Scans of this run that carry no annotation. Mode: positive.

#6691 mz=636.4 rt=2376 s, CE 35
large (>25%): 618.4
small (<25%): 495.5

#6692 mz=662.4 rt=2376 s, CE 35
large (>25%): 521.5
small (<25%): 241.3

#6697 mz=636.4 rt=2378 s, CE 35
large (>25%): 618.5
small (<25%): 495.4

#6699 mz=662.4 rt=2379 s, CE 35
large (>25%): 521.4
small (<25%): 241.3

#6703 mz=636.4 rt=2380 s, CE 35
large (>25%): 618.5
small (<25%): 495.5

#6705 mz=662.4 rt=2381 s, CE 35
large (>25%): 521.5
small (<25%): 241.2

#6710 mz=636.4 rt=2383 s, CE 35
large (>25%): 618.5
small (<25%): 495.5

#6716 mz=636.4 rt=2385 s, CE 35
large (>25%): 618.4
small (<25%): 495.5

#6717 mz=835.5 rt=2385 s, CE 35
large (>25%): 649.7, 693.4, 772.5, 773.6, 774.6, 775.6
small (<25%): 269.2, 391.2, 441.3, 453.5, 554.6, 575.6, 634.4, 637.5, 647.3, 648.7, 651.6, 652.7, 691.4, 720.2, 721.4, 749.1, 776.6, 781.7, 790.3, 797.5, 799.6, 817.6

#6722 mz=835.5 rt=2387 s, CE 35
large (>25%): 772.6, 773.6, 774.6, 775.6, 776.5, 817.2
small (<25%): 286.1, 393.0, 454.3, 481.0, 513.4, 554.3, 555.5, 580.9, 647.7, 648.6, 649.6, 650.6, 651.5, 652.5, 673.4, 677.6, 679.6, 686.7, 687.8, 693.1, 693.8, 812.0

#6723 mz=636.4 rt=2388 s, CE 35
large (>25%): 618.4
small (<25%): 495.5

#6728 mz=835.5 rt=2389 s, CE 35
large (>25%): 772.4, 773.5, 774.5, 775.5, 776.5
small (<25%): 430.4, 453.3, 454.2, 537.4, 551.6, 575.8, 580.6, 591.9, 647.4, 648.6, 649.6, 651.6, 652.7, 693.0, 693.6, 721.5, 731.9, 736.7, 743.5, 749.8, 791.0, 816.9, 817.7

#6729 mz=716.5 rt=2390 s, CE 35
large (>25%): 575.6

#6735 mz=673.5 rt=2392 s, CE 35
large (>25%): 575.6, 655.4
small (<25%): 251.2, 307.2, 309.4, 319.4, 353.3, 376.5, 407.3, 411.2, 425.5, 453.3, 471.2, 505.3, 517.0, 532.9, 543.5, 581.5, 587.2, 613.3, 614.5, 615.3, 621.0, 624.4, 639.5, 641.5, 654.7, 656.3

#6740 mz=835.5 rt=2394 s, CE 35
large (>25%): 579.2, 648.3, 693.4, 772.5, 773.5, 774.5, 775.5, 776.6, 817.4
small (<25%): 453.4, 523.5, 536.6, 575.5, 635.5, 645.3, 647.1, 649.4, 651.7, 652.3, 673.2, 692.4, 694.2, 721.2, 750.5, 759.5, 789.1, 789.8, 800.7

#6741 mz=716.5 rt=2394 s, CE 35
large (>25%): 575.5
small (<25%): 698.7

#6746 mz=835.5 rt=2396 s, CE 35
large (>25%): 647.6, 693.6, 772.4, 773.6, 774.6, 775.5, 776.4
small (<25%): 317.2, 330.3, 407.4, 528.6, 575.5, 579.5, 583.2, 585.5, 609.3, 637.4, 648.5, 649.5, 651.5, 673.7, 694.6, 705.5, 732.8, 767.2, 777.1, 817.4, 818.3

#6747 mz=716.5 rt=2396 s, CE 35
large (>25%): 575.5

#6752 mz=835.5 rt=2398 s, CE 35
large (>25%): 693.6, 772.6, 773.6, 774.5, 775.6, 776.7
small (<25%): 335.2, 455.3, 524.7, 541.3, 575.2, 578.4, 614.7, 619.6, 647.4, 648.7, 649.7, 651.7, 689.5, 694.5, 705.5, 736.9, 747.0, 750.8, 789.7, 803.5, 806.7, 817.2

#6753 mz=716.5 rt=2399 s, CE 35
large (>25%): 575.5

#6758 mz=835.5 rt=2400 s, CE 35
large (>25%): 772.4, 773.5, 774.5, 775.4, 776.5
small (<25%): 327.3, 454.6, 555.3, 575.7, 579.4, 585.6, 619.2, 647.5, 648.7, 651.8, 652.7, 687.7, 691.6, 693.4, 694.4, 721.4, 789.6, 791.4, 803.6, 811.1, 813.5, 817.1, 817.8

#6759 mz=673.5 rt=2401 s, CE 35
large (>25%): 575.5, 655.3
small (<25%): 207.1, 323.6, 348.9, 371.0, 393.2, 407.5, 413.4, 419.5, 425.4, 443.3, 451.3, 471.1, 500.8, 522.2, 533.9, 541.2, 543.3, 561.5, 614.9, 615.6, 627.2, 629.7, 636.4, 637.2, 641.1, 656.3

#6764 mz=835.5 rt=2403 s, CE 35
large (>25%): 693.5, 773.6, 774.5, 775.5, 776.6, 817.3
small (<25%): 460.2, 517.3, 519.1, 553.6, 575.2, 578.3, 579.5, 633.6, 647.6, 648.6, 651.5, 652.8, 667.2, 688.2, 691.1, 721.5, 772.4, 781.5, 789.5, 800.9, 803.9, 818.2

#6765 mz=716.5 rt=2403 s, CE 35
large (>25%): 575.5
small (<25%): 698.4

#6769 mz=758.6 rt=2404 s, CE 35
large (>25%): 504.5, 618.4, 619.4
small (<25%): 370.4, 461.4, 478.6, 479.6, 495.5, 496.5, 497.6, 502.7, 503.4, 554.9, 587.9, 598.7, 604.8, 616.7, 661.8, 669.7, 696.5, 700.6, 715.5, 716.7, 717.6, 719.9, 728.4, 739.5, 741.6

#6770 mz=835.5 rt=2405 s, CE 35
large (>25%): 773.6, 774.7, 775.6, 776.5, 816.9
small (<25%): 283.4, 380.4, 521.5, 575.2, 579.5, 631.1, 647.6, 648.8, 649.8, 650.7, 651.8, 652.4, 687.1, 688.3, 693.7, 694.6, 697.3, 721.3, 763.7, 772.4, 789.3, 790.8, 817.8

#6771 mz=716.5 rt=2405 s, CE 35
large (>25%): 575.5
small (<25%): 698.5

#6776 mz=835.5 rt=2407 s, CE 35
large (>25%): 693.5, 773.6, 774.5, 775.6, 776.5
small (<25%): 293.4, 362.7, 397.5, 400.7, 505.4, 575.6, 579.5, 648.0, 648.8, 649.7, 651.5, 688.9, 689.8, 694.6, 705.2, 712.3, 719.1, 721.6, 723.0, 772.5, 799.2, 801.4, 817.7

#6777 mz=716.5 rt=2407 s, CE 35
large (>25%): 575.5

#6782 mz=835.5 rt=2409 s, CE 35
large (>25%): 648.4, 652.5, 693.6, 773.6, 774.5, 775.4, 776.5, 817.2
small (<25%): 449.2, 454.4, 478.7, 481.7, 482.6, 495.4, 575.6, 601.4, 627.5, 640.4, 647.6, 649.5, 672.6, 677.8, 750.5, 761.7, 772.2, 803.3, 816.1, 817.9

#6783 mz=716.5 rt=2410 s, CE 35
large (>25%): 575.5

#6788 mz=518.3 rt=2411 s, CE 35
large (>25%): 184.0, 500.4

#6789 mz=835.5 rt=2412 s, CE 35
large (>25%): 693.2, 693.9, 772.3, 773.6, 774.5, 775.5, 776.6, 789.6
small (<25%): 555.1, 575.6, 579.4, 580.7, 591.6, 623.9, 647.8, 648.6, 649.6, 651.9, 692.1, 694.7, 713.4, 720.4, 721.3, 737.8, 791.1, 799.2, 816.5, 817.6

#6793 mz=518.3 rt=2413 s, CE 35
large (>25%): 184.1, 500.4

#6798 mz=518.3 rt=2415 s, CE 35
large (>25%): 184.1, 500.5

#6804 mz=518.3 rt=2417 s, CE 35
large (>25%): 184.0, 500.4

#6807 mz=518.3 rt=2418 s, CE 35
large (>25%): 184.1, 500.4
small (<25%): 185.2, 501.4

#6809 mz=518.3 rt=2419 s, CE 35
large (>25%): 184.1, 500.4
small (<25%): 185.2, 501.4

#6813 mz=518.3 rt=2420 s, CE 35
large (>25%): 184.1, 500.4
small (<25%): 185.2, 501.4

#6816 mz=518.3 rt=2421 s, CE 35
large (>25%): 184.1, 500.4

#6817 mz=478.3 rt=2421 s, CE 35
large (>25%): 337.3
small (<25%): 460.2

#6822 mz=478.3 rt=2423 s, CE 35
large (>25%): 337.4
small (<25%): 460.2

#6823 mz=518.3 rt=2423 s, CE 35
large (>25%): 184.1, 500.4

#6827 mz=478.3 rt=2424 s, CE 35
large (>25%): 337.3
small (<25%): 338.4, 460.2

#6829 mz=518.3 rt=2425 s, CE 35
large (>25%): 184.1, 500.4

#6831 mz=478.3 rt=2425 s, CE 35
large (>25%): 337.3, 338.3
small (<25%): 419.3, 460.3, 461.4

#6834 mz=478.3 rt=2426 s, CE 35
large (>25%): 337.3
small (<25%): 460.4

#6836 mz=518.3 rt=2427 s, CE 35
large (>25%): 184.1, 500.4

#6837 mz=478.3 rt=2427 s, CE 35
large (>25%): 338.3
small (<25%): 337.5, 419.3, 461.2

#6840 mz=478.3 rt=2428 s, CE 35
large (>25%): 337.4
small (<25%): 460.3

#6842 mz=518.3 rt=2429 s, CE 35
large (>25%): 184.1, 500.4

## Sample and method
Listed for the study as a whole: Medicago truncatula, blank sample
Acquired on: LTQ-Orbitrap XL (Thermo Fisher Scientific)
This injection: tissue: shoot; organism: Medicago truncatula; cultivar: Jemalong A17; treatment: 34S-labeled
Data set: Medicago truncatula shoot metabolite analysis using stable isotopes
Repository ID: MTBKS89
